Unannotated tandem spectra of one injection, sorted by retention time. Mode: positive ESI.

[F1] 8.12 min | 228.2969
ProductMz    Abundance
223.0910     558
217.0518     430
210.2201     546
209.9263     418
204.9713     418
203.0898     453
199.0731     999
198.1074     441
197.0111     453
184.9846     616
182.0653     488
170.0698     523
161.0913     558
160.9474     407
158.9633     883
145.9507     476
145.9284     918
144.9048     441
144.0891     407
143.9578     430
143.0910     802
140.9675     441
136.0479     569
128.9451     360

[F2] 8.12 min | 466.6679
ProductMz    Abundance
464.3087     550
463.2742     724
451.3349     695
449.2997     594
423.2035     652
401.1651     826
361.1439     507
357.1017     550
324.1720     565
323.1618     999
300.1568     536
259.1313     550
257.2226     608
255.1016     608
243.1619     536
237.1644     594
226.9443     608
207.0046     521
203.1068     652
203.0643     579
200.9264     536
184.0926     666
176.0429     623
173.0775     637
165.0121     463
128.9506     681

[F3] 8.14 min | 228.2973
ProductMz    Abundance
225.0330     500
214.1042     630
210.1225     630
205.9697     595
199.0729     916
187.9563     642
186.9508     797
186.0931     595
184.1871     571
184.0521     523
178.1241     749
163.9374     892
159.9443     547
156.0552     749
154.0755     642
151.0581     583
147.1168     523
145.9291     773
145.1300     511
135.1143     511
132.0533     678
128.1115     500
128.0609     999
118.9419     630
117.9328     535
113.9585     511
109.0983     523
107.0793     500

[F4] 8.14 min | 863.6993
ProductMz    Abundance
861.4915     61
859.5425     21
569.2484     16
527.2855     12
449.2709     18
446.2179     12
445.2286     61
444.3004     14
444.2228     342
443.8024     11
443.2198     999
434.2945     11
386.2383     12
313.1599     10
311.1806     10
310.2617     10
309.2951     10
273.2287     12
250.0597     19
249.1840     10
249.0525     100
236.0463     15
226.9576     15
217.1566     20
149.1268     10

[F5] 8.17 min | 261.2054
ProductMz    Abundance
259.2861     625
259.2434     803
259.2018     785
259.0733     464
257.0886     732
250.1196     874
242.1267     749
239.1003     910
233.1217     999
203.1750     678
191.0385     660
187.0607     696
175.9664     910
164.9759     696
151.1455     625
145.1013     678

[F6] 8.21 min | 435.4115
ProductMz    Abundance
433.2681     999
432.2589     165
431.2503     78
420.4327     78
416.2734     80
394.8336     84
381.3228     76
375.2431     80
366.8799     92
360.3238     82
334.1953     92
311.0787     90
306.2441     96
285.0359     86
282.1509     82
271.1146     80
265.1878     88
246.2183     121
244.1029     78
231.1239     78
228.9570     82
227.0702     94
226.9495     175
217.1192     80
201.0533     76
149.0538     84
145.1012     109
63.0581      78

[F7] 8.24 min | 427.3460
ProductMz    Abundance
425.2844     740
409.2671     749
405.2676     615
385.2000     471
341.1747     500
315.1588     413
307.1600     403
302.2039     528
299.1975     999
298.8133     557
295.2093     548
288.9219     442
283.1674     442
282.1070     538
256.2306     548
242.1200     413
231.0993     500
230.1203     403
226.9555     798
213.1643     403
193.0538     471
191.1014     413
189.0840     807
177.1531     451
175.0708     768
136.1196     576
106.0746     730
100.9971     403

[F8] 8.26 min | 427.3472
ProductMz    Abundance
413.2134     460
409.2752     719
407.2610     528
363.1767     494
330.1513     494
315.1872     438
311.3275     539
311.2892     517
309.1021     427
299.1915     618
272.9027     494
266.1312     494
258.1292     539
253.1220     618
251.0685     438
240.1704     561
237.0507     730
235.1460     584
231.0824     606
226.9521     999
220.9323     528
205.1220     505
187.0742     494
175.0776     561
167.1114     471
158.9655     584
150.1024     595
137.0918     528

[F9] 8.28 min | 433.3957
ProductMz    Abundance
431.3846     202
431.3412     266
431.2521     999
431.1973     247
430.2349     266
418.3465     247
415.2592     506
403.8956     221
397.2271     247
381.2141     304
369.1397     272
355.0480     291
317.2753     253
305.1552     221
297.0005     240
295.9145     266
283.1077     278
273.1300     247
226.9501     765
209.1314     240
203.1777     278
180.8832     272
180.0519     228
165.0909     259
158.9644     449
129.9807     272

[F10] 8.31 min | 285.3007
ProductMz    Abundance
283.2852     314
283.2448     370
283.1211     415
266.2487     651
265.2625     539
249.1054     393
217.2014     415
215.0981     449
213.2025     516
213.1630     483
204.1546     584
200.8700     404
197.9254     584
188.8419     471
174.9016     617
166.0433     595
161.1343     606
159.1149     404
145.1108     494
135.1165     494
133.1003     999
125.0913     572
121.9950     494
119.0895     685
117.0679     404

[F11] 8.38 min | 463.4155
ProductMz    Abundance
461.2978     685
461.2147     795
398.2333     925
397.2690     685
389.2198     944
349.1414     999
346.8216     722
327.1579     666
308.8892     758
303.8844     685
285.2309     999
243.9320     722
210.1167     870
188.9732     981
177.1058     685
137.0571     666
135.1073     777

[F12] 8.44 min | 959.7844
ProductMz    Abundance
755.3652     14
685.2997     15
613.5323     16
577.4310     19
577.3163     17
571.1797     15
557.3126     16
556.2598     22
555.2576     104
554.7528     14
554.3474     36
554.2559     438
554.1699     21
553.7837     19
553.4031     15
553.2564     999
552.7281     17
537.3572     16
537.2603     15
467.2182     17
437.9467     18
433.2747     17
429.2443     75
416.1921     20
343.9741     18
315.0039     14
288.9426     20
161.1291     17

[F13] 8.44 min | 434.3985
ProductMz    Abundance
432.2625     999
431.2449     293
430.2483     301
410.2827     308
403.3119     368
393.0998     271
363.2720     421
346.2548     391
333.1738     293
332.2556     301
327.1038     376
327.0498     346
279.8028     346
249.1430     301
215.0775     338
203.0670     406
199.1421     278
164.1462     308
150.0222     293
147.1118     271
137.0593     376
121.1043     518

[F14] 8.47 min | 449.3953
ProductMz    Abundance
432.2582     41
431.2551     122
430.7942     29
418.2436     33
417.2397     41
388.7260     23
363.1936     39
357.1062     25
350.1802     28
349.1788     66
323.1616     45
313.1384     39
312.1332     39
308.1489     28
307.1647     24
297.1396     66
296.1333     146
295.1300     999
294.1254     85
294.0730     26
285.3557     25
280.1378     45
255.1041     68
226.0946     58
191.0416     26
174.0215     23
159.0765     25
147.1025     27

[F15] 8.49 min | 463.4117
ProductMz    Abundance
461.3119     420
461.2511     440
461.2131     450
448.2173     360
404.2323     430
400.2621     470
395.2513     320
388.2632     440
384.0365     420
375.2323     410
359.7582     639
324.0599     430
312.1069     500
311.1067     999
256.1519     420
247.1938     350
243.2864     370
239.0531     420
156.0703     460
128.9508     370

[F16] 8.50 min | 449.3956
ProductMz    Abundance
447.2565     25
433.2786     13
432.2580     62
431.2560     97
366.1778     23
363.1946     26
355.2169     15
351.2454     14
350.2281     14
350.1800     41
349.1785     110
323.1603     18
314.1521     17
313.1390     18
312.1328     19
297.1372     55
296.1330     193
295.1302     999
294.1197     35
283.1307     19
255.0985     20
229.0807     21
226.0939     50
212.1154     14
194.9583     14
191.0718     13
177.0867     25
123.1141     23

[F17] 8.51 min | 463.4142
ProductMz    Abundance
461.2314     236
444.8907     236
432.2651     179
415.2634     236
365.1519     220
345.1009     184
333.1632     236
326.9817     246
314.0585     184
312.1080     241
311.1028     999
301.2083     205
281.0559     179
243.1154     200
242.2754     190
239.9612     200
239.0651     200
230.1601     246
201.0873     236
173.1535     220
159.1175     266
112.9941     195

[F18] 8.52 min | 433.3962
ProductMz    Abundance
431.2551     999
431.1739     284
430.3934     507
430.2422     338
418.3022     277
409.2280     292
403.8601     392
391.1067     300
378.2754     307
355.1346     269
345.1491     307
313.1742     407
312.2933     284
309.2779     269
226.9462     684
165.0543     453
158.9671     277
149.0564     400
134.0871     523
127.1494     338
107.0814     377

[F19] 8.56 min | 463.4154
ProductMz    Abundance
461.3623     545
461.3200     530
461.2896     651
407.3624     666
389.2790     635
379.1891     666
340.1776     666
327.2410     772
325.1746     575
325.0239     847
323.2256     742
319.2208     651
319.0680     787
311.1036     590
295.1144     802
271.1706     605
259.0866     575
243.2862     999
242.2849     666
214.2615     863
176.0298     787
173.1378     666
159.0774     605
143.0950     530
131.0971     575

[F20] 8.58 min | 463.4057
ProductMz    Abundance
461.3278     456
461.2683     413
461.2213     413
424.3262     467
395.1861     510
389.2045     402
381.2300     391
373.2129     543
361.1897     456
349.1865     521
348.2018     608
344.2034     445
338.8862     402
297.0386     619
275.2389     543
258.1491     467
246.1561     391
242.2879     999
221.0661     478
176.9603     402
163.0724     576
139.0374     554
133.0844     532

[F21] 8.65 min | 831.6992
ProductMz    Abundance
551.2938     22
539.2970     27
515.7401     20
509.3030     22
441.2974     24
433.2642     24
432.2560     69
431.2567     306
431.1852     40
430.2364     40
429.2331     77
428.2271     338
427.4882     20
427.3346     30
427.2241     999
424.4533     25
385.1718     24
382.1202     25
357.2188     23
292.9513     25
288.8890     28
266.0930     23
223.0794     23
220.9330     30
213.7609     24
213.0488     21
193.1180     20
158.9646     23

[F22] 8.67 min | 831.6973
ProductMz    Abundance
778.8684     24
713.7262     19
558.2991     20
529.2577     34
486.8557     20
466.5171     20
437.1764     19
433.2566     22
432.2509     46
431.3589     22
431.2543     190
431.1822     40
429.2315     109
428.2261     288
427.2236     999
421.8042     20
398.1097     20
378.2474     19
369.2349     22
353.3026     19
289.1826     21
288.9155     18
280.1056     21
270.0898     20
261.1464     23
226.9517     34
213.0517     18
137.1314     21

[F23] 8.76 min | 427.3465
ProductMz    Abundance
425.3586     567
412.3652     432
411.2911     595
410.3676     451
379.2044     413
361.8628     413
353.2058     423
319.8394     480
313.2168     999
313.1739     423
309.1866     500
269.2178     404
257.1460     461
243.2085     461
233.1183     432
230.1238     442
226.9484     653
222.9752     442
215.1769     480
206.1953     423
187.0770     404
185.0062     490
174.0947     413
174.0658     432
167.9745     423
158.0650     404
107.0813     432
97.0649      451

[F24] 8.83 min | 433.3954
ProductMz    Abundance
431.4306     241
431.3169     589
431.2492     471
430.2943     269
430.2200     258
416.2942     297
375.2117     281
372.2317     247
349.2794     247
335.2040     236
311.2906     320
298.0284     297
293.1693     236
285.2155     337
276.2037     236
265.1396     241
255.0320     258
247.0623     247
230.0244     292
228.0730     264
226.9504     999
184.8928     253
175.1071     292
159.1151     236
151.0331     241
149.1269     264
123.1186     224
107.0856     241

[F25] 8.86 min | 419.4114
ProductMz    Abundance
417.3484     309
417.2751     999
417.1389     309
399.3217     341
350.2240     333
340.2312     357
315.1628     301
287.0988     468
281.1439     333
281.0744     365
279.2705     388
259.1535     404
241.0163     301
239.8130     404
231.1359     388
226.1086     372
225.1228     293
218.1906     325
209.9925     317
207.2021     412
191.0054     333
183.0734     293
181.1561     397
142.0850     301
137.1362     309
137.0686     388
137.0523     309
123.1161     285

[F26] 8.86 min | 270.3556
ProductMz    Abundance
256.8619     506
254.1014     518
248.0343     695
244.1463     481
229.9395     443
228.1418     493
227.0521     569
223.2009     556
223.1414     455
219.1469     506
210.0271     506
207.1247     594
191.1016     531
166.0766     468
161.1342     581
159.1123     999
158.9567     645
149.1290     506
124.0829     708
123.1117     569

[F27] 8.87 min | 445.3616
ProductMz    Abundance
443.3316     72
443.2435     62
443.2053     65
437.2681     62
436.2626     67
435.2548     85
433.2345     117
431.4252     62
431.2661     65
428.2233     355
427.2255     630
426.2235     71
360.1650     214
359.1634     743
305.1655     69
303.0974     68
278.0844     358
277.0835     999
275.0800     62
253.0747     61
247.1588     74
238.0660     60
234.8930     65
234.0652     79
218.2553     68
218.2229     65
217.1597     132
179.1025     60

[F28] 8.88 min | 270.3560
ProductMz    Abundance
268.0174     567
242.2720     675
231.1842     999
218.1083     513
213.0890     621
201.0870     702
200.2076     594
193.1121     500
185.8297     500
184.1194     472
179.0466     472
175.0778     526
172.1676     486
150.1391     553
149.1290     567
147.1239     513
147.0297     594
119.0872     837

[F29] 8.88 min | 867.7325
ProductMz    Abundance
461.2245     20
449.2687     14
447.2386     62
446.3049     16
446.2371     360
445.2339     999
444.2252     12
443.2168     27
429.2294     11
428.2297     76
427.2238     160
361.1692     30
361.1467     15
360.1631     71
359.1606     278
357.1422     12
293.0222     10
279.0861     14
278.0845     59
277.0829     328
251.0623     12
247.1690     13
234.0654     27
217.1511     12
171.0858     11

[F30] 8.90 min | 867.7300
ProductMz    Abundance
865.3734     13
447.2431     65
446.2399     282
445.2349     999
441.2667     10
428.2303     53
427.2248     138
414.2184     11
413.2113     14
360.1661     60
359.1623     243
318.1143     15
279.0906     13
278.0865     88
277.0832     303
247.1701     11
234.0659     22
217.1550     19

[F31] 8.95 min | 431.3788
ProductMz    Abundance
429.7420     342
429.3014     359
429.2425     245
416.2745     421
405.7262     342
397.7341     438
389.9512     412
385.8286     394
365.1108     368
362.9183     386
320.8694     315
316.1996     359
305.7054     456
294.3155     464
283.1686     342
280.2331     307
271.0825     368
269.9535     315
228.9486     359
226.9519     692
223.1272     386
179.0019     315
177.1671     342
166.0925     464
159.9648     342
158.9624     999
149.0202     351
119.0464     333

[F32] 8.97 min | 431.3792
ProductMz    Abundance
429.3137     585
429.2441     230
418.0830     143
412.2045     170
393.2713     125
371.2311     132
369.1597     132
320.8694     139
311.2926     157
309.2818     139
297.1796     139
294.9409     139
265.1983     150
226.9506     999
221.1255     139
219.1269     136
213.0839     170
197.1317     184
180.9854     167
171.1202     157
168.0883     136
157.0963     164
156.9915     129
149.0202     132
140.8925     146
119.0833     136
107.0816     125
90.9976      174

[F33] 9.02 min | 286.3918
ProductMz    Abundance
284.2928     999
284.1934     92
273.1694     102
269.2210     124
225.1314     159
220.9358     80
217.0137     104
207.1392     99
185.8868     102
173.1089     124
157.0086     114
113.0956     99
101.0032     117

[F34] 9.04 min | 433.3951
ProductMz    Abundance
431.3553     98
431.2538     999
430.3847     61
415.2615     149
379.3206     68
374.2571     59
343.1702     64
311.2894     83
311.1314     61
287.0956     59
226.9506     154
158.9618     68
151.0403     76

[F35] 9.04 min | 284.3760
ProductMz    Abundance
268.2979     699
265.2462     819
227.1992     799
215.0514     999
175.1095     899
146.9792     959
130.1192     779
123.1207     739
102.0900     779

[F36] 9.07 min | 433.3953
ProductMz    Abundance
431.2548     999
417.2616     53
415.3697     67
415.2805     49
415.2480     48
365.1375     68
361.2129     56
350.2027     88
305.0934     62
259.1927     52
227.9586     59
226.9503     156
202.8976     55
175.0784     55
164.9839     79
163.0371     53
160.0353     64
149.1344     72
144.0966     56
139.0704     72
137.0271     53
129.9856     49

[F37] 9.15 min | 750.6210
ProductMz    Abundance
713.3865     104
712.3859     335
712.2444     102
711.3754     699
711.1827     106
710.3810     436
709.5334     108
709.3788     999
694.4193     90
694.3611     90
693.3710     95
682.7031     88
634.8278     143
618.7429     88
466.5362     88
413.1815     92
388.8389     102
373.2799     85
362.9194     85
347.0698     102
329.0860     104
303.1252     111
281.1091     95
226.9510     189
200.9517     108
157.1706     120
147.0588     106
125.0957     106

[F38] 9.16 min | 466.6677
ProductMz    Abundance
464.7874     506
464.4910     695
464.2917     708
463.7760     620
462.4268     784
435.2362     594
404.3637     468
404.2637     620
400.3287     632
380.7753     468
372.9880     506
355.1005     518
351.2155     682
350.4142     493
339.1900     480
338.7284     594
338.6735     999
287.8615     468
277.1997     506
251.0059     569
243.3016     506
243.1216     581
242.2857     758
237.0634     645
228.0698     493
214.2497     948
212.1086     480
144.0724     632

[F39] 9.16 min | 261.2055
ProductMz    Abundance
259.2979     710
259.2744     999
259.1196     348
259.0768     623
229.1649     767
217.1471     767
212.1057     652
202.8574     666
202.1495     753
184.8845     666
181.0813     652
175.1464     782
172.1208     565
124.9089     782
117.0701     652
104.9262     565

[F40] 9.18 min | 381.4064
ProductMz    Abundance
379.2010     738
379.1351     342
365.3425     342
332.8114     324
301.2165     360
286.2504     387
260.1095     441
250.8581     342
239.2377     378
234.1226     414
218.1088     369
215.0527     657
191.0415     414
161.1699     315
158.9613     432
109.0969     999

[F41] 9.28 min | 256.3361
ProductMz    Abundance
254.0226     647
240.2728     788
239.1439     619
238.2536     999
236.2403     534
235.1253     549
231.9872     534
217.0697     647
215.9133     760
215.1655     507
215.0196     661
203.8792     521
201.0893     774
195.1382     633
189.0801     563
186.1856     619
165.1269     690
163.0674     605
153.9373     591
153.1188     507
135.0820     577
129.9854     746
121.1001     605
120.9797     605
113.0915     690

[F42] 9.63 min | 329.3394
ProductMz    Abundance
327.3765     749
327.3419     678
327.2618     767
327.1080     696
312.1575     625
296.1443     642
286.2370     999
285.2279     749
272.2629     767
228.0941     714
226.0972     821
217.1167     714
190.1323     928
187.2215     821
173.1327     678
169.0803     749
167.1402     857
163.1513     749
151.1383     803
149.0880     785
140.1494     749
131.0835     625

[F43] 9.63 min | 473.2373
ProductMz    Abundance
471.5229     54
471.1025     999
470.2874     55
459.2878     64
415.2598     68
407.9532     55
391.2525     57
345.9630     60
337.1523     90
320.8727     67
319.1357     64
288.0367     70
286.0352     67
270.0219     73
269.0321     67
265.9600     64
254.9685     55
220.0762     64
217.8062     73
212.8979     67
184.8874     63
177.0899     89
174.1143     90
173.1204     92
172.1137     421
135.0011     60
133.0936     63
116.0521     83

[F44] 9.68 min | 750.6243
ProductMz    Abundance
747.5212     56
713.3821     100
712.3817     197
711.4601     66
711.3758     481
710.3868     386
709.3799     999
695.3527     83
693.3582     75
684.4387     43
663.2962     42
653.3156     55
639.2988     46
631.4446     41
524.3387     54
521.2269     60
497.3128     73
487.1952     49
472.2777     41
466.5269     43
447.1436     41
442.3013     66
441.2971     49
415.2639     43
324.2246     40
301.0300     41
265.9536     45
220.9390     47

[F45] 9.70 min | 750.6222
ProductMz    Abundance
747.4467     40
713.3735     87
712.4738     41
712.3782     232
711.4915     39
711.3799     539
710.3815     401
709.3807     999
709.2589     49
695.3501     55
693.3540     64
631.4459     41
523.3411     51
467.5286     38
441.2890     54
436.2667     42
419.2183     42
401.1934     43
399.2230     45
362.9237     50
357.3127     39
312.2628     41
273.0777     45
266.2618     50
233.1918     41
226.9595     38
175.0702     47
158.9620     41

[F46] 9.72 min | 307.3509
ProductMz    Abundance
305.1567     999
261.2201     326
250.1649     83
244.2106     80
243.2091     279
241.1956     95
223.1646     82
206.9703     91
188.1524     106
180.1427     80
179.1427     85
177.1614     127
173.1351     91
170.9715     95
165.1621     85
163.1384     93
161.1305     138
151.1441     95
151.1101     102
150.1368     85
149.1302     80
145.0983     99
137.1281     91
125.1380     95
121.0996     93
119.0808     78
113.0998     106
95.0834      209

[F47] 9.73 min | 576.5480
ProductMz    Abundance
574.9179     349
574.4197     594
574.3333     311
573.8944     999
573.4030     386
573.3276     311
573.2362     386
562.3693     433
543.8761     368
540.8409     547
540.3471     358
509.2307     415
507.5976     349
506.9209     330
474.2336     358
441.2677     537
439.7476     349
439.3221     330
439.1720     358
431.9258     349
419.2383     349
392.8476     339
226.9459     339
188.0526     433
166.0844     415
157.0832     386
144.0724     547
139.0724     349

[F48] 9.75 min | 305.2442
ProductMz    Abundance
303.1361     388
303.1052     462
270.8792     490
261.2249     685
251.2104     490
243.2096     638
238.9024     370
216.9819     370
203.1724     388
187.1453     361
185.1608     416
177.1643     425
177.1193     416
173.1301     999
155.1048     833
151.1457     379
147.1170     444
139.1055     472
137.1318     407
135.1174     425
133.1032     388
124.1164     416
123.1186     592
121.0986     453
111.1133     370
109.0989     509
109.0673     379
95.0893      388

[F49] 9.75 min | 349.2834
ProductMz    Abundance
347.3026     767
333.0728     550
316.8967     999
305.1279     753
240.9612     753
218.1852     550
210.9109     565
209.0051     579
182.1569     593

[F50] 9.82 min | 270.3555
ProductMz    Abundance
265.1756     814
252.2658     740
237.0517     740
226.0764     647
223.1332     703
215.1453     832
186.0827     814
147.0905     703
135.0012     999
90.9729      684

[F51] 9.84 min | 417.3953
ProductMz    Abundance
415.2277     327
415.1953     370
401.2457     336
396.2949     362
390.0573     353
373.3040     568
371.2500     362
349.3022     310
342.1544     439
323.1581     379
311.9961     474
280.0500     310
253.1958     344
226.9718     362
223.1005     431
211.0729     448
198.0575     327
197.0555     999
189.1214     405
177.0929     379
150.0250     379
149.0225     405
127.1432     413

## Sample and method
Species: Cyanobacteria
Acquired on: maXis
Preparation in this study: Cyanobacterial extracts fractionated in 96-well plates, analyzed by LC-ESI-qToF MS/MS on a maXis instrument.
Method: LC-ESI-qToF MS/MS, maXis
Dataset: Cyanobacteria
Repository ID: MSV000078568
